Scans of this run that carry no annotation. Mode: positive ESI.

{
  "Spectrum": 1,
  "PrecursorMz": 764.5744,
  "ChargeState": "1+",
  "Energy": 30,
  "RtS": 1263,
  "x": [330.0964, 102.1275],
  "h": [4, 100]
}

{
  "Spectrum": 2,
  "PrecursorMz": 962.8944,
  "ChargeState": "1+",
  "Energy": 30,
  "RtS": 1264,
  "x": [290.9359, 110.6092, 103.1312, 102.1274],
  "h": [14, 13, 19, 100]
}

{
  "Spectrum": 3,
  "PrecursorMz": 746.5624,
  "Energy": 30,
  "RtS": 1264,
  "x": [184.0740, 177.1138, 133.0866, 130.0610, 89.0596],
  "h": [41, 37, 100, 29, 66]
}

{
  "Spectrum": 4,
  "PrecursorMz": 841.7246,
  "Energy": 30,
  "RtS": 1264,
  "x": [841.7325, 662.7040, 537.4351, 336.0446, 186.0307, 184.1805, 165.0746],
  "h": [100, 14, 16, 13, 12, 14, 13]
}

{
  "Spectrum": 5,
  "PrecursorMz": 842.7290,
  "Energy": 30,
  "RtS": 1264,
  "x": [842.7270, 93.2742],
  "h": [100, 26]
}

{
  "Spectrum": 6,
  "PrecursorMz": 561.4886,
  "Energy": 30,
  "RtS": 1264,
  "x": [117.2921, 108.7807, 88.1115, 65.4027],
  "h": [78, 78, 88, 100]
}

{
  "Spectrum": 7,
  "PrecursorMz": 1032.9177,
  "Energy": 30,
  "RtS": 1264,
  "x": [915.7575, 699.3195, 660.4365, 584.4721, 491.8388, 440.0243, 408.2162, 266.1172, 206.0610, 203.1599],
  "h": [100, 90, 98, 95, 96, 90, 90, 94, 93, 94]
}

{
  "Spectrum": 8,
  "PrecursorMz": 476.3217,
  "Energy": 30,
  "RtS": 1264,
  "x": [285.1262, 163.8553, 102.1273, 88.1120],
  "h": [38, 31, 44, 100]
}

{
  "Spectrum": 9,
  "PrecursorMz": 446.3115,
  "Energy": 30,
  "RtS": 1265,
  "x": [372.7598, 102.1276, 88.1120, 66.8914],
  "h": [24, 56, 100, 24]
}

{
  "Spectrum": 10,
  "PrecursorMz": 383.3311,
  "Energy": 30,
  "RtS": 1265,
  "x": [383.3315, 273.2964, 247.2425, 157.8039, 92.1249],
  "h": [100, 22, 27, 24, 21]
}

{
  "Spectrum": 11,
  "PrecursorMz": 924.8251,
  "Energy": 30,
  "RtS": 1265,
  "x": [763.1227, 653.8995, 433.9682, 183.1202, 111.0439, 105.0628, 98.0922],
  "h": [56, 61, 52, 64, 100, 51, 48]
}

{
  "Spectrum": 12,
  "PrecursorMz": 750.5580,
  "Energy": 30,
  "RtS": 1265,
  "x": [646.4826, 276.1317, 187.4183, 157.4966, 154.5567, 140.4335, 88.1119],
  "h": [6, 7, 5, 6, 5, 7, 100]
}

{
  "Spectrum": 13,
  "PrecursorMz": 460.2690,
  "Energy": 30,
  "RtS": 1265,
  "x": [383.3126, 159.0652, 119.0856, 102.1275, 88.1121],
  "h": [46, 80, 59, 72, 100]
}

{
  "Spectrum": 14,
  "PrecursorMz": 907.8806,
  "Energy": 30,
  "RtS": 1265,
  "x": [476.1289, 466.1626, 102.1274],
  "h": [18, 17, 100]
}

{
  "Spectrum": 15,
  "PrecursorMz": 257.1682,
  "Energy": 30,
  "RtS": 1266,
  "x": [257.1689, 228.8085, 205.5328, 95.4741, 82.8414],
  "h": [100, 20, 21, 17, 21]
}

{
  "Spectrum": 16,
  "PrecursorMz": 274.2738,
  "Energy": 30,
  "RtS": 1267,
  "x": [274.2736, 236.4260, 175.6766, 116.2750, 75.4151, 64.0845, 56.1960],
  "h": [100, 26, 26, 28, 25, 34, 24]
}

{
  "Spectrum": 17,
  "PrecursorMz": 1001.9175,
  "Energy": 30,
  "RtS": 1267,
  "x": [412.8516, 346.7009, 333.5945, 292.5375],
  "h": [92, 99, 91, 100]
}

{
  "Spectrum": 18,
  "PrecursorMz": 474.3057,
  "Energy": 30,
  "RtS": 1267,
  "x": [343.0859, 295.0469, 102.1277, 88.1117],
  "h": [65, 58, 73, 100]
}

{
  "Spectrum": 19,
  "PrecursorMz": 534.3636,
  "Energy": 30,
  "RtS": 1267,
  "x": [434.7070, 102.1273, 96.8963, 88.1121],
  "h": [44, 76, 42, 100]
}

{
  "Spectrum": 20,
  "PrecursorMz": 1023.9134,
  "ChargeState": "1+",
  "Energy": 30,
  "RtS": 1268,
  "x": [708.2995, 437.1107, 387.9437, 375.8508, 303.9888, 298.7015],
  "h": [100, 81, 84, 80, 82, 75]
}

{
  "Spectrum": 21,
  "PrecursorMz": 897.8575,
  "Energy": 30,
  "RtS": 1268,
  "x": [759.3638, 395.9686, 381.4098, 121.1012, 109.1012, 95.0853],
  "h": [53, 55, 56, 79, 77, 100]
}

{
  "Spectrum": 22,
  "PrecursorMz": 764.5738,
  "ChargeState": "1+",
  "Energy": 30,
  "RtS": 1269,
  "x": [259.2243, 102.1275, 90.8943],
  "h": [4, 100, 4]
}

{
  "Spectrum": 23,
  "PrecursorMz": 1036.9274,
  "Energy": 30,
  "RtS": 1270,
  "x": [738.4479, 724.7868, 455.8971, 324.6938],
  "h": [92, 100, 91, 86]
}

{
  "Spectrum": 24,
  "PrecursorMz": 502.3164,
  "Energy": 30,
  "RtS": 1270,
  "x": [451.6795, 146.5265, 104.3574, 102.1275, 88.1117],
  "h": [16, 17, 15, 15, 100]
}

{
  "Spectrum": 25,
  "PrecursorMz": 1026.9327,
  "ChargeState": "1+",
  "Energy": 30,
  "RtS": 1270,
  "x": [958.1561, 791.2551, 619.0692, 535.5314, 282.7314, 119.9106],
  "h": [100, 83, 96, 80, 84, 86]
}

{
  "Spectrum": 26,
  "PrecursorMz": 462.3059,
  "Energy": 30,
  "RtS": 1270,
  "x": [385.7885, 291.8539, 102.1278, 88.1120],
  "h": [36, 37, 85, 100]
}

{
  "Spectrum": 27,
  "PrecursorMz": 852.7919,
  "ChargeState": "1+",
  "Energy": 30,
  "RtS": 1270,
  "x": [580.5309, 579.5226, 568.5315, 565.5168, 552.4999, 540.5027, 123.1179, 121.1016, 109.1011, 95.0855],
  "h": [32, 63, 47, 38, 50, 30, 30, 33, 51, 100]
}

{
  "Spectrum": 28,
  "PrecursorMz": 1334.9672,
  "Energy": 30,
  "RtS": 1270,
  "x": [1145.1569, 871.1415, 534.5331],
  "h": [100, 80, 79]
}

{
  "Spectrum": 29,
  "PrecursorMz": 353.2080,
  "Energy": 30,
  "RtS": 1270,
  "x": [347.8515, 185.7747, 102.1276, 56.0220],
  "h": [26, 26, 100, 25]
}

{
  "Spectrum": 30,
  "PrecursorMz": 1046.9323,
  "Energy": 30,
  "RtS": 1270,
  "x": [472.0335, 160.5859, 112.9058],
  "h": [97, 81, 100]
}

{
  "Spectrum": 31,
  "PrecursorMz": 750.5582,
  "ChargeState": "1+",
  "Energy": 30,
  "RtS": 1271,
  "x": [283.2621, 105.0402, 88.1119],
  "h": [7, 5, 100]
}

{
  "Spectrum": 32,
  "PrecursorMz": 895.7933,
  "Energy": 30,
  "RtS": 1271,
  "x": [613.5162, 568.5016, 318.0439, 121.9020],
  "h": [100, 84, 97, 75]
}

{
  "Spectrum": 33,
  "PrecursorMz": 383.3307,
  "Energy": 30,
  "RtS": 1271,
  "x": [383.3313, 293.2387, 289.2351, 280.8625],
  "h": [100, 15, 15, 15]
}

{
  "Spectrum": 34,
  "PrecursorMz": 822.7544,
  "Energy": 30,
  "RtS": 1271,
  "x": [563.5031, 476.7176, 342.8678, 212.9966, 184.0735],
  "h": [33, 31, 30, 31, 100]
}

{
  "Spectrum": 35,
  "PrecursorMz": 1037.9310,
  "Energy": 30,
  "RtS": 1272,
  "x": [415.1074, 372.7492, 304.9706, 160.4281],
  "h": [95, 94, 81, 100]
}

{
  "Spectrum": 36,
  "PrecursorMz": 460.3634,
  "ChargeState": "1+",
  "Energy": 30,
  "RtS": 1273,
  "x": [383.3137, 230.0834, 159.0652, 119.0854, 102.1277, 88.1119, 80.9972, 58.0461],
  "h": [81, 41, 100, 68, 68, 97, 43, 46]
}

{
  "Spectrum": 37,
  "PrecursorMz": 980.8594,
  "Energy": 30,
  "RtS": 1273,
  "x": [829.7350, 701.5675, 528.0674, 278.1001],
  "h": [100, 94, 85, 82]
}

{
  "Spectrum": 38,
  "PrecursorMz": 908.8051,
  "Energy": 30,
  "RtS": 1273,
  "x": [904.4021, 640.5325, 623.5015, 612.4973, 604.5381, 339.2867, 135.1166, 109.1013, 102.1278, 100.9751],
  "h": [59, 57, 74, 58, 85, 70, 53, 50, 100, 77]
}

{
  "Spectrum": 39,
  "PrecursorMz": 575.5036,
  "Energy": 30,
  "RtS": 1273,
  "x": [575.5079, 123.3971, 120.7217],
  "h": [100, 47, 48]
}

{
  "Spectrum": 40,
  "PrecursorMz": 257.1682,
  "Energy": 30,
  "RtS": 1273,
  "x": [257.1678, 193.2139, 104.0374],
  "h": [100, 18, 20]
}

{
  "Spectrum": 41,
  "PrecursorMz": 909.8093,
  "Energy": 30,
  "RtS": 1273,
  "x": [786.0986, 638.3007, 611.9270, 611.4899, 434.8755],
  "h": [86, 90, 85, 100, 88]
}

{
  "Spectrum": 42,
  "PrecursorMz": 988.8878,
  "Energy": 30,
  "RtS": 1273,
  "x": [389.7498, 222.6093, 103.1308],
  "h": [5, 5, 100]
}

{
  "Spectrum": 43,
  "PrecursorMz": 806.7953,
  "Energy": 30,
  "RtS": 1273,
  "x": [685.2643, 400.0830, 269.8960, 184.0744, 88.1120],
  "h": [33, 33, 30, 93, 100]
}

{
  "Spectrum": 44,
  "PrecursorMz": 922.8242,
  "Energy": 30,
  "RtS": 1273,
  "x": [226.9406, 132.7702, 102.1276],
  "h": [8, 7, 100]
}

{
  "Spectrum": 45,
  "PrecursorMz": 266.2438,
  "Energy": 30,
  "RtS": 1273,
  "x": [116.1435, 102.1275],
  "h": [8, 100]
}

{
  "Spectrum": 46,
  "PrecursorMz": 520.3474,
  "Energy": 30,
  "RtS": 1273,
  "x": [512.0223, 482.0081, 470.0623, 172.9537, 88.1122],
  "h": [45, 40, 40, 42, 100]
}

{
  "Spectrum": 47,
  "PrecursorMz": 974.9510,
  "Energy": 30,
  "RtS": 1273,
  "x": [103.1308, 102.1275],
  "h": [6, 100]
}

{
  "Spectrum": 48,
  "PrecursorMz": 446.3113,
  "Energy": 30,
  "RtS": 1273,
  "x": [330.3022, 167.9750, 156.1377, 116.1444, 88.1120],
  "h": [39, 41, 42, 37, 100]
}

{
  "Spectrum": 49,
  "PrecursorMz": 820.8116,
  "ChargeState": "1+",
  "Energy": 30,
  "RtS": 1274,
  "x": [509.2242, 228.1772, 184.0738, 102.1274],
  "h": [78, 74, 88, 100]
}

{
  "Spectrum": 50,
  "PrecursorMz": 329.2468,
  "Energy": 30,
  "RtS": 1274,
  "x": [233.7431, 165.1211, 102.1274, 88.1120],
  "h": [14, 12, 100, 21]
}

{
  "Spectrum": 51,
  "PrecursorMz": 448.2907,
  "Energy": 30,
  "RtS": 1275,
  "x": [343.0910, 108.1379, 102.1279, 88.1121, 81.1120],
  "h": [41, 39, 45, 100, 38]
}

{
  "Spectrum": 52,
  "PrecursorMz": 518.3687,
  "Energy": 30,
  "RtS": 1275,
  "x": [460.5154, 205.1940, 199.0325, 131.1640, 102.1274, 88.1116],
  "h": [46, 42, 45, 40, 100, 61]
}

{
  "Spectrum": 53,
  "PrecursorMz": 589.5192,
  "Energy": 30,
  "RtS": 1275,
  "x": [589.5235, 444.9066, 354.7906, 210.1696, 209.9785, 95.0858, 83.0858],
  "h": [100, 23, 22, 22, 25, 37, 33]
}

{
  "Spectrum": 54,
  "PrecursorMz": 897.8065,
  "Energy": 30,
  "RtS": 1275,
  "x": [612.5117, 611.5062, 501.3282, 351.0540, 341.9188, 250.2540, 189.1241, 131.1183],
  "h": [100, 79, 63, 64, 58, 85, 63, 62]
}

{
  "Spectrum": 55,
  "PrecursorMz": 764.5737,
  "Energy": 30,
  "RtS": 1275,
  "x": [102.1274],
  "h": [100]
}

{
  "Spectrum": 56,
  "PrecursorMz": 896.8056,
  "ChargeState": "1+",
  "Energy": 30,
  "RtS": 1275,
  "x": [801.6709, 707.5607, 617.5512, 603.5361, 555.0930, 111.1162, 109.1012, 97.1012, 95.0854],
  "h": [39, 44, 90, 68, 38, 61, 81, 44, 100]
}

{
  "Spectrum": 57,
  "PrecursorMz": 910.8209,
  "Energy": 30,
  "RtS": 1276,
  "x": [693.9329, 625.5184, 611.5363, 591.5699, 201.1665, 131.0853, 96.1139, 95.0855],
  "h": [28, 89, 41, 100, 32, 29, 33, 58]
}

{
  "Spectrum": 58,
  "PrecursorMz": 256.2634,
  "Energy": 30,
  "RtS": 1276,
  "x": [256.2632, 194.0084, 134.9004, 133.8744, 105.8741],
  "h": [100, 10, 10, 11, 10]
}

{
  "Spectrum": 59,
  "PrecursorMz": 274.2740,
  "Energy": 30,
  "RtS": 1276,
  "x": [274.2728, 233.4561, 109.2737, 108.6907],
  "h": [100, 17, 18, 18]
}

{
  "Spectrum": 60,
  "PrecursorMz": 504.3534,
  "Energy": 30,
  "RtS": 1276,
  "x": [233.0228, 102.1276, 89.9764, 88.1119],
  "h": [41, 63, 40, 100]
}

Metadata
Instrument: Thermo Orbitrap ID-X Tribrid
This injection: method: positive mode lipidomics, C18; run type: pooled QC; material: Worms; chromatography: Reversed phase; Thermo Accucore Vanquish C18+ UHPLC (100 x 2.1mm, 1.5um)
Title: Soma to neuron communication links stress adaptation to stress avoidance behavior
